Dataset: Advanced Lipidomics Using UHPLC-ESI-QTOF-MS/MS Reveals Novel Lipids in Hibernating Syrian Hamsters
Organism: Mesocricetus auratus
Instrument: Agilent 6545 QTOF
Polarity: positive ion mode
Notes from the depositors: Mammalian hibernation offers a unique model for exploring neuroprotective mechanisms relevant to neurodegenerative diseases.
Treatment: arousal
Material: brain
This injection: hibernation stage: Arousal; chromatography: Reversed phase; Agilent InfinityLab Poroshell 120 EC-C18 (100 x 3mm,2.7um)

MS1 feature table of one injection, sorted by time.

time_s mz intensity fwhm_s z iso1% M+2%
571 1310.325 5.3e2 12 - - -
571 922.568 4.8e2 9 - - -
572 600.324 2.7e3 16 1 33 -
572 825.558 2.2e3 18 1 34 -
572 882.594 1.3e3 11 1 62 -
572 878.045 1.1e3 11 - - -
572 884.536 1.0e3 22 - - -
572 918.044 8.6e2 14 2 136 -
572 971.017 7.6e2 15 - - -
572 622.306 6.7e2 7 - - -
572 827.609 6.5e2 12 - - -
572 908.538 6.0e2 15 - - -
572 878.543 5.6e2 16 - - -
573 757.621 3.1e3 13 1 55 -
573 970.515 2.9e3 18 1 58 -
573 1528.130 1.1e3 9 1 87 63
573 843.531 8.0e2 31 - - -
573 836.052 7.2e2 5 - - -
573 1572.109 5.8e2 6 - - -
573 1078.511 5.5e2 20 - - -
574 918.669 3.4e3 13 1 54 22
574 759.522 1.2e3 15 - - -
574 802.566 7.7e2 21 - - -
574 897.538 6.4e2 13 1 76 -
574 465.388 5.1e2 11 - - -
575 812.540 3.8e3 37 1 54 -
575 753.563 2.1e3 12 1 33 -
575 826.606 1.2e3 16 - - -
575 848.613 5.6e2 9 - - -
576 775.546 1.0e3 14 - - -
576 1052.518 6.3e2 6 - - -
577 727.546 3.4e3 13 - - -
577 834.523 1.5e3 33 1 51 -
577 708.511 1.4e3 11 - - -
577 748.525 1.3e3 16 1 67 -
577 856.505 1.0e3 39 - - -
577 1547.177 9.5e2 15 1 69 -
577 770.506 6.6e2 24 - - -
577 135.044 4.9e2 6 - - -
578 737.538 2.8e3 14 - - -
578 765.580 2.8e3 11 1 30 -
578 701.409 1.5e3 12 1 48 -
578 789.561 7.4e2 13 - - -
579 1552.130 2.1e3 9 1 117 60
579 736.542 7.5e2 4 - - -
579 1574.112 6.5e2 10 1 113 -
579 171.155 5.3e2 13 - - -
580 804.621 1.3e3 12 1 59 -
580 810.045 8.2e2 7 - - -
580 570.545 7.3e2 14 - - -
580 709.514 6.9e2 11 - - -
580 309.227 6.2e2 29 - - -
580 904.019 6.2e2 4 - - -
580 1596.093 5.7e2 6 1 88 -
580 785.528 5.6e2 5 - - -
580 175.119 5.6e2 17 - - -
581 796.077 9.4e2 11 - - -
581 1106.470 6.0e2 8 - - -
581 922.503 5.9e2 7 - - -
581 949.264 5.5e2 13 - - -
582 918.521 2.8e3 11 1 67 22
582 1024.465 1.7e3 11 1 62 -
582 1584.098 1.5e3 9 1 101 46
582 934.510 9.3e2 12 1 53 -
582 621.519 5.7e2 30 - - -
582 1016.518 5.5e2 13 1 75 -
582 1629.065 4.8e2 4 - - -
583 429.289 3.3e3 15 - - -
583 746.614 1.9e3 11 1 55 -
583 878.506 1.8e3 12 1 52 23
583 823.647 1.5e3 12 1 34 -
583 804.665 1.3e3 9 1 68 -
583 876.511 1.2e3 11 1 43 -
583 944.515 1.0e3 12 1 68 -
583 1578.144 8.3e2 9 1 78 47
583 427.388 6.4e2 33 - - -
583 515.347 5.8e2 15 - - -
583 102.092 5.3e2 14 - - -
583 1000.523 5.1e2 10 - - -
583 1606.081 5.0e2 6 - - -
583 958.512 4.9e2 12 - - -
584 423.336 3.7e3 15 - - -
584 443.305 3.6e3 16 1 33 -
584 800.660 3.5e3 11 1 50 17
584 783.651 2.0e3 9 1 29 -
584 924.581 1.1e3 11 1 62 -
584 916.580 1.1e3 17 - - -
584 921.496 9.0e2 9 - - -
584 325.228 6.4e2 18 - - -
584 221.117 5.9e2 18 - - -
584 337.146 5.3e2 94 - - -
585 893.560 1.1e3 12 1 60 -
585 830.510 1.1e3 11 1 43 -
585 894.477 6.9e2 10 - - -
585 664.623 5.3e2 5 - - -
585 866.541 5.3e2 5 - - -
585 906.633 4.9e2 8 - - -
585 184.073 4.9e2 8 - - -
586 457.320 2.6e3 15 1 36 -
586 415.273 1.2e3 19 - - -
